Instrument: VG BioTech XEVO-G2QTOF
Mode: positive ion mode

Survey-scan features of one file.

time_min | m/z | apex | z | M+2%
4.01 | 287.054 | 3.5e2 | - | -
4.01 | 632.218 | 3.5e2 | - | -
4.01 | 130.966 | 4.4e2 | - | -
4.01 | 652.238 | 4.6e2 | - | -
4.01 | 186.955 | 3.5e2 | - | -
4.02 | 219.102 | 8.6e2 | 1 | -
4.02 | 857.354 | 3.7e2 | - | -
4.02 | 343.084 | 5.5e2 | - | -
4.02 | 533.268 | 4.3e2 | - | -
4.02 | 652.247 | 6.6e2 | - | -
4.02 | 225.149 | 3.9e2 | - | -
4.02 | 344.152 | 5.9e2 | - | -
4.02 | 284.129 | 3.6e2 | - | -
4.03 | 533.249 | 4.6e2 | - | -
4.03 | 227.163 | 4.5e2 | - | -
4.04 | 582.146 | 5.4e2 | - | -
4.04 | 344.150 | 4.2e2 | - | -
4.04 | 128.951 | 4.3e2 | - | -
4.05 | 227.184 | 5.6e2 | - | -
4.06 | 163.036 | 5.6e2 | - | -
4.06 | 305.064 | 5.7e2 | - | -
4.06 | 207.138 | 3.8e2 | - | -
4.07 | 227.165 | 4.6e2 | - | -
4.07 | 289.072 | 7.7e2 | - | -
4.08 | 272.540 | 4.3e2 | - | -
4.08 | 163.040 | 4.2e2 | - | -
4.08 | 289.068 | 7.8e2 | - | -
4.08 | 518.014 | 3.9e2 | - | -
4.08 | 305.064 | 9.8e2 | - | -
4.08 | 301.037 | 9.0e2 | - | -
4.08 | 302.041 | 7.0e2 | - | -
4.08 | 503.062 | 7.9e2 | - | -
4.09 | 289.078 | 3.8e2 | - | -
4.09 | 163.037 | 3.6e2 | - | -
4.09 | 227.165 | 5.0e2 | - | -
4.09 | 289.063 | 5.6e2 | - | -
4.10 | 533.265 | 5.4e2 | - | -
4.10 | 137.096 | 5.6e2 | - | -
4.11 | 447.095 | 4.6e2 | - | -
4.11 | 950.135 | 4.2e2 | - | -
